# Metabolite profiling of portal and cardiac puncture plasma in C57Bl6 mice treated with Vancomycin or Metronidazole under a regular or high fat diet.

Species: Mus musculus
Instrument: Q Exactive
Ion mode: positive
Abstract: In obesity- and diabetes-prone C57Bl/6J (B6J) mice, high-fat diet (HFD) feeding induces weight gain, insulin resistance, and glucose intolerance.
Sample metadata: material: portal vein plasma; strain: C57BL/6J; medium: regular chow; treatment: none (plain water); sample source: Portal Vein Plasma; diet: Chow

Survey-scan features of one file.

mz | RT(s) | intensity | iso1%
72.080 | 21 | 1.7e5 | -
284.205 | 22 | 6.8e5 | 14
163.132 | 22 | 1.2e6 | -
240.179 | 23 | 1.1e6 | -
135.101 | 23 | 4.1e5 | -
103.130 | 23 | 7.7e5 | -
86.096 | 23 | 4.3e5 | -
79.021 | 24 | 6.8e5 | -
186.980 | 24 | 2.4e5 | -
196.153 | 24 | 6.2e5 | 9
296.043 | 25 | 5.4e5 | -
103.131 | 27 | 2.4e5 | -
117.138 | 27 | 2.4e5 | -
100.075 | 27 | 2.3e5 | -
111.020 | 28 | 2.2e5 | -
171.148 | 30 | 5.8e5 | -
128.143 | 30 | 4.6e5 | -
102.127 | 31 | 2.1e6 | -
85.076 | 31 | 4.3e5 | -
135.101 | 32 | 3.6e5 | -
100.075 | 32 | 2.4e5 | -
171.148 | 34 | 5.9e5 | -
144.981 | 34 | 3.9e5 | 6
130.060 | 36 | 3.5e5 | -
171.148 | 37 | 5.8e5 | -
135.101 | 37 | 3.4e5 | -
130.060 | 37 | 3.8e5 | -
111.020 | 39 | 1.9e5 | -
135.101 | 40 | 3.1e5 | -
74.096 | 40 | 2.4e6 | -
171.148 | 41 | 5.7e5 | -
145.169 | 41 | 3.0e5 | -
245.074 | 41 | 1.9e5 | -
135.101 | 42 | 2.9e5 | -
130.060 | 43 | 4.3e5 | -
79.021 | 45 | 8.4e5 | -
130.060 | 46 | 4.3e5 | -
74.096 | 47 | 1.6e6 | -
100.075 | 47 | 2.2e5 | -
173.077 | 49 | 3.1e5 | -
111.020 | 49 | 2.1e5 | -
74.096 | 50 | 1.1e6 | -
171.148 | 51 | 5.9e5 | -
226.011 | 51 | 1.9e5 | -
100.075 | 52 | 2.5e5 | -
171.148 | 52 | 6.2e5 | -
135.101 | 52 | 3.1e5 | -
223.987 | 53 | 4.6e5 | 4
173.077 | 53 | 3.4e5 | 7
130.060 | 53 | 5.1e5 | 6
114.091 | 53 | 2.5e5 | -
196.125 | 54 | 2.2e5 | -
171.148 | 54 | 6.0e5 | -
184.985 | 56 | 6.4e5 | -
171.148 | 56 | 6.1e5 | -
130.060 | 56 | 5.1e5 | -
177.038 | 59 | 4.0e5 | 8
194.065 | 59 | 3.3e5 | 6
255.063 | 60 | 2.7e5 | 20
323.056 | 60 | 2.5e5 | 21
243.100 | 60 | 6.1e5 | 15
340.082 | 61 | 5.2e5 | 20
239.147 | 62 | 9.0e5 | -
236.021 | 62 | 3.1e5 | -
269.007 | 62 | 5.7e5 | 12
171.148 | 62 | 6.3e5 | -
281.078 | 62 | 4.4e5 | 12
184.096 | 62 | 1.7e5 | 14
135.101 | 63 | 2.9e5 | -
300.199 | 63 | 3.8e5 | -
134.059 | 64 | 1.4e6 | 9
250.036 | 64 | 5.6e5 | 8
280.046 | 64 | 1.9e5 | -
151.096 | 66 | 2.0e6 | -
162.054 | 66 | 1.3e6 | 10
369.349 | 66 | 5.6e5 | 31
242.010 | 66 | 3.5e5 | -
282.008 | 66 | 2.0e5 | -
250.986 | 66 | 1.3e6 | 2
168.122 | 66 | 4.4e5 | 8
458.312 | 69 | 1.9e5 | -
378.355 | 71 | 2.0e5 | -
364.339 | 71 | 2.0e5 | 24
171.148 | 71 | 6.1e5 | -
163.132 | 71 | 8.6e5 | -
241.002 | 72 | 7.3e5 | -
212.148 | 72 | 2.0e5 | -
130.060 | 73 | 5.5e5 | -
163.132 | 74 | 8.0e5 | -
276.015 | 74 | 1.8e5 | 11
130.060 | 75 | 5.7e5 | -
195.122 | 77 | 2.7e6 | -
130.060 | 77 | 5.4e5 | -
190.049 | 77 | 5.4e5 | 10
296.043 | 78 | 4.6e5 | 4
130.060 | 78 | 6.0e5 | -
85.039 | 78 | 2.8e5 | -
173.077 | 78 | 2.5e5 | 7
189.061 | 78 | 1.7e5 | -
256.174 | 79 | 4.0e5 | -
114.986 | 80 | 4.6e5 | -
130.060 | 80 | 5.4e5 | -
116.984 | 80 | 4.8e5 | -
217.103 | 80 | 2.8e5 | 9
283.173 | 81 | 1.7e5 | -
163.132 | 82 | 7.3e5 | -
79.021 | 82 | 6.7e5 | 3
114.986 | 82 | 6.5e5 | -
140.106 | 83 | 2.3e5 | -
504.792 | 83 | 2.3e5 | -
163.132 | 83 | 7.3e5 | -
130.060 | 84 | 4.0e5 | -
188.957 | 84 | 1.9e5 | -
190.956 | 84 | 1.8e5 | -
100.075 | 84 | 2.2e5 | -
409.837 | 84 | 2.6e5 | -
310.887 | 84 | 9.0e5 | -
312.885 | 84 | 8.9e5 | -
114.986 | 84 | 8.7e5 | -
116.984 | 84 | 8.5e5 | -
508.788 | 84 | 4.7e5 | -
506.790 | 84 | 4.6e5 | -
308.889 | 84 | 3.1e5 | -
314.883 | 84 | 2.8e5 | -
510.786 | 84 | 2.3e5 | -
605.740 | 84 | 1.8e5 | -
131.533 | 85 | 4.0e5 | -
74.096 | 86 | 5.2e5 | -
269.224 | 91 | 7.6e5 | 21
74.096 | 91 | 4.4e5 | -
367.333 | 91 | 2.0e5 | -
684.196 | 91 | 2.3e5 | 61
777.224 | 92 | 3.5e5 | 70
515.410 | 92 | 1.9e5 | -
610.179 | 92 | 5.3e5 | 58
532.437 | 92 | 4.9e5 | 31
776.223 | 92 | 4.4e5 | -
680.474 | 92 | 1.6e6 | 43
702.206 | 92 | 8.2e5 | 59
682.534 | 92 | 8.0e5 | 42
684.549 | 92 | 4.6e5 | 50
658.536 | 92 | 3.2e5 | 49
219.173 | 92 | 2.2e5 | 19
708.505 | 92 | 2.1e5 | 46
714.612 | 93 | 1.3e6 | 53
536.162 | 93 | 1.2e6 | 45
636.551 | 93 | 1.0e6 | -
634.535 | 93 | 9.3e5 | -
688.596 | 93 | 5.1e5 | -
656.520 | 93 | 3.0e5 | 48
610.535 | 93 | 3.0e5 | 41
339.287 | 93 | 2.1e5 | 22
370.352 | 93 | 2.9e6 | 14
628.189 | 93 | 1.0e6 | 58
638.332 | 93 | 5.6e5 | 36
635.539 | 93 | 4.0e5 | -
638.566 | 93 | 3.1e5 | -
637.554 | 94 | 4.4e5 | -
621.305 | 94 | 3.9e5 | -
337.271 | 94 | 2.2e5 | -
632.520 | 94 | 1.9e5 | 48
682.357 | 94 | 3.3e5 | 37
690.612 | 94 | 1.8e6 | 53
666.613 | 94 | 6.8e5 | -
447.346 | 94 | 2.1e5 | -
716.619 | 94 | 1.9e5 | -
371.098 | 94 | 1.3e6 | 27
554.172 | 94 | 9.3e5 | 46
144.981 | 94 | 4.8e5 | -
146.980 | 94 | 2.7e5 | -
689.600 | 94 | 2.5e5 | -
531.271 | 95 | 5.5e5 | 37
637.300 | 96 | 1.4e6 | 37
223.062 | 96 | 6.0e5 | -
548.298 | 96 | 4.4e5 | 39
419.314 | 96 | 3.0e5 | -
393.203 | 96 | 2.6e5 | 28
371.313 | 96 | 2.4e5 | -
248.021 | 96 | 2.4e5 | -
758.498 | 96 | 2.3e5 | 55
480.154 | 96 | 2.0e5 | 29
473.315 | 96 | 1.7e5 | -
202.016 | 96 | 5.1e5 | -
377.226 | 96 | 4.7e5 | 18
463.128 | 96 | 4.5e5 | 34
297.080 | 96 | 3.8e5 | -
363.250 | 96 | 3.3e5 | 25
474.376 | 96 | 3.2e5 | -
445.117 | 96 | 3.0e5 | 38
572.412 | 96 | 2.4e5 | -
427.354 | 96 | 2.1e5 | 30
475.376 | 96 | 1.9e5 | 30
443.334 | 96 | 1.9e5 | -
172.114 | 97 | 1.3e6 | 10
558.396 | 97 | 1.2e6 | 32
544.382 | 97 | 9.3e5 | 34
420.329 | 97 | 7.7e5 | 23
460.360 | 97 | 6.8e5 | -
446.345 | 97 | 4.7e5 | -
746.498 | 97 | 3.6e5 | 43
386.158 | 97 | 2.8e5 | 23
730.468 | 97 | 2.8e5 | 40
353.118 | 97 | 2.8e5 | -
403.230 | 97 | 2.7e5 | -
437.285 | 97 | 2.4e5 | -
367.282 | 97 | 2.3e5 | -
546.398 | 97 | 2.3e5 | 32
632.432 | 97 | 2.2e5 | 31
431.350 | 97 | 1.8e5 | -
415.303 | 97 | 2.4e6 | 19
397.292 | 97 | 5.4e5 | 22
732.483 | 97 | 4.1e5 | 33
501.376 | 97 | 2.4e5 | -
432.329 | 97 | 2.7e6 | 26
744.483 | 97 | 2.0e5 | -
518.402 | 97 | 2.7e5 | 51
458.344 | 97 | 2.4e5 | 33
430.313 | 98 | 1.6e6 | 26
182.080 | 98 | 1.4e6 | 9
413.287 | 98 | 6.7e5 | 25
149.023 | 98 | 6.3e5 | -
337.141 | 98 | 3.9e5 | 18
668.250 | 98 | 3.6e5 | 36
345.254 | 98 | 2.0e5 | -
467.225 | 98 | 2.0e5 | -
506.236 | 98 | 1.4e6 | 31
516.350 | 98 | 1.4e6 | 32
518.366 | 98 | 8.5e5 | 32
556.271 | 98 | 8.2e5 | 34
150.054 | 98 | 5.7e5 | -
204.086 | 98 | 4.4e5 | -
723.423 | 98 | 2.9e5 | -
251.045 | 98 | 2.8e5 | -
395.204 | 98 | 2.4e5 | -
205.085 | 98 | 2.1e5 | -
489.208 | 98 | 1.8e5 | -
502.335 | 98 | 2.8e6 | 27
279.157 | 98 | 6.9e5 | 20
716.452 | 98 | 6.7e5 | 45
532.380 | 98 | 4.2e5 | -
576.372 | 98 | 4.0e5 | -
512.283 | 98 | 3.7e5 | 31
360.178 | 98 | 3.5e5 | -
618.416 | 98 | 3.0e5 | 39
695.392 | 98 | 2.7e5 | 42
444.329 | 98 | 2.3e5 | -
313.141 | 98 | 2.3e5 | -
171.137 | 98 | 2.0e5 | -
690.436 | 99 | 2.9e6 | 39
163.074 | 99 | 1.8e6 | 10
404.298 | 99 | 1.6e6 | 22
704.452 | 99 | 9.4e5 | 41
790.524 | 99 | 8.1e5 | 48
416.298 | 99 | 7.6e5 | 32
343.151 | 99 | 7.5e5 | 21
402.282 | 99 | 7.4e5 | -
418.314 | 99 | 5.5e5 | -
373.256 | 99 | 5.4e5 | 19
401.287 | 99 | 3.8e5 | -
562.356 | 99 | 3.6e5 | 38
702.437 | 99 | 3.2e5 | 52
269.098 | 99 | 3.2e5 | -
604.438 | 99 | 3.1e5 | -
414.225 | 99 | 2.9e5 | -
504.278 | 99 | 2.6e5 | -
353.136 | 99 | 1.9e5 | -
689.424 | 99 | 1.9e5 | -
385.329 | 99 | 1.8e5 | -
387.308 | 99 | 1.8e5 | -
459.380 | 99 | 1.8e5 | -
321.164 | 99 | 7.5e5 | 18
445.365 | 99 | 5.7e5 | 30
387.271 | 99 | 5.5e5 | -
116.052 | 99 | 4.7e5 | -
164.033 | 99 | 4.3e5 | -
399.271 | 99 | 3.3e5 | -
225.184 | 99 | 2.7e5 | -
474.339 | 99 | 2.7e5 | 32
269.246 | 99 | 2.5e5 | -
531.404 | 99 | 2.3e6 | 30
504.351 | 99 | 1.1e6 | 31
762.493 | 99 | 1.0e6 | 41
227.199 | 99 | 8.4e5 | -
184.096 | 99 | 7.3e5 | -
390.282 | 99 | 7.3e5 | -
199.168 | 99 | 7.1e5 | -
443.309 | 99 | 6.1e5 | 23
590.386 | 99 | 4.9e5 | 33
299.256 | 99 | 4.7e5 | 21
442.168 | 99 | 4.5e5 | 24
330.261 | 99 | 4.3e5 | -
295.225 | 99 | 2.7e5 | -
319.224 | 99 | 2.6e5 | -
446.236 | 99 | 2.4e5 | -
501.339 | 99 | 2.3e5 | -
460.322 | 99 | 2.3e5 | -
476.355 | 99 | 2.1e5 | -
316.246 | 99 | 1.8e5 | -
662.406 | 99 | 2.0e6 | 35
446.307 | 99 | 1.9e6 | 28
676.421 | 99 | 1.7e6 | 40
748.477 | 99 | 1.3e6 | 41
264.052 | 99 | 6.5e5 | -
376.267 | 99 | 6.1e5 | 22
688.421 | 99 | 4.9e5 | -
604.402 | 99 | 4.5e5 | 33
487.324 | 99 | 4.2e5 | -
429.282 | 99 | 3.8e5 | -
461.360 | 99 | 3.6e5 | 32
281.245 | 99 | 3.3e5 | -
560.379 | 99 | 2.4e5 | -
403.285 | 99 | 1.9e5 | -
734.271 | 99 | 1.9e5 | -
359.240 | 100 | 6.2e5 | -
362.251 | 100 | 5.8e5 | -
223.168 | 100 | 5.0e5 | 17
279.230 | 100 | 4.5e5 | 25
297.240 | 100 | 2.8e5 | -
674.405 | 100 | 2.7e5 | 45
495.290 | 100 | 2.4e5 | -
660.391 | 100 | 2.3e5 | 45
303.229 | 100 | 2.2e5 | -
473.308 | 100 | 2.3e6 | -
648.390 | 100 | 1.0e6 | 35
477.322 | 100 | 8.4e5 | 20
221.152 | 100 | 5.4e5 | -
590.422 | 100 | 5.2e5 | 38
734.462 | 100 | 5.1e5 | 46
455.297 | 100 | 5.0e5 | 29
541.370 | 100 | 2.4e5 | -
452.334 | 100 | 2.4e5 | -
559.380 | 100 | 6.3e5 | -
634.375 | 100 | 8.7e5 | 36
666.613 | 100 | 8.6e5 | 56
578.256 | 100 | 3.7e5 | -
548.341 | 100 | 3.1e5 | -
527.354 | 100 | 3.0e5 | -
481.275 | 100 | 2.2e5 | -
567.346 | 100 | 1.9e5 | -
459.292 | 101 | 2.4e6 | -
223.987 | 101 | 6.6e5 | -
545.366 | 101 | 6.6e5 | -
720.446 | 101 | 3.7e5 | 38
285.092 | 101 | 3.0e5 | -
135.116 | 101 | 2.7e5 | -
161.132 | 101 | 2.5e5 | -
594.156 | 101 | 2.1e5 | -
646.375 | 101 | 1.9e5 | -
222.096 | 101 | 1.8e5 | -
562.391 | 101 | 2.2e6 | 34
467.259 | 101 | 1.8e6 | 27
383.364 | 101 | 9.1e5 | 35
441.281 | 101 | 6.0e5 | 23
397.380 | 101 | 5.1e5 | 38
620.359 | 101 | 4.8e5 | 38
432.292 | 101 | 3.5e5 | -
614.239 | 101 | 2.5e5 | -
147.116 | 101 | 1.8e5 | -
550.383 | 101 | 2.3e6 | -
175.147 | 101 | 2.3e5 | -
639.402 | 101 | 2.2e5 | -
502.241 | 102 | 8.3e5 | 28
706.431 | 102 | 2.3e5 | 50
355.261 | 102 | 2.7e5 | -
502.262 | 102 | 2.1e5 | -
564.397 | 102 | 1.8e5 | -
551.385 | 102 | 4.0e5 | -
345.261 | 102 | 2.3e5 | -
444.292 | 102 | 2.0e5 | -
391.282 | 102 | 1.8e6 | 28
413.250 | 102 | 1.8e6 | 24
634.447 | 102 | 1.5e6 | 39
334.220 | 102 | 1.4e6 | 19
353.245 | 102 | 1.3e6 | 24
373.271 | 102 | 1.0e6 | 27
554.334 | 102 | 9.2e5 | 22
539.316 | 102 | 6.4e5 | -
606.345 | 102 | 3.7e5 | 34
453.243 | 102 | 3.0e5 | -
692.415 | 102 | 2.1e5 | -
418.276 | 103 | 6.2e5 | -
345.225 | 103 | 5.8e5 | -
320.204 | 103 | 5.6e5 | -
646.535 | 103 | 4.4e5 | 33
413.214 | 103 | 3.7e5 | -
678.399 | 103 | 3.5e5 | -
478.202 | 103 | 2.7e5 | -
219.194 | 103 | 2.5e5 | -
592.328 | 103 | 2.3e5 | -
474.303 | 103 | 2.7e6 | 25
517.334 | 103 | 2.3e6 | -
458.271 | 103 | 2.2e6 | 27
499.323 | 103 | 1.5e6 | 27
431.297 | 103 | 1.2e6 | -
448.323 | 103 | 9.7e5 | -
439.228 | 103 | 8.5e5 | 24
546.360 | 103 | 6.7e5 | 38
449.146 | 103 | 4.0e5 | -
303.178 | 103 | 3.6e5 | -
294.152 | 103 | 2.9e5 | -
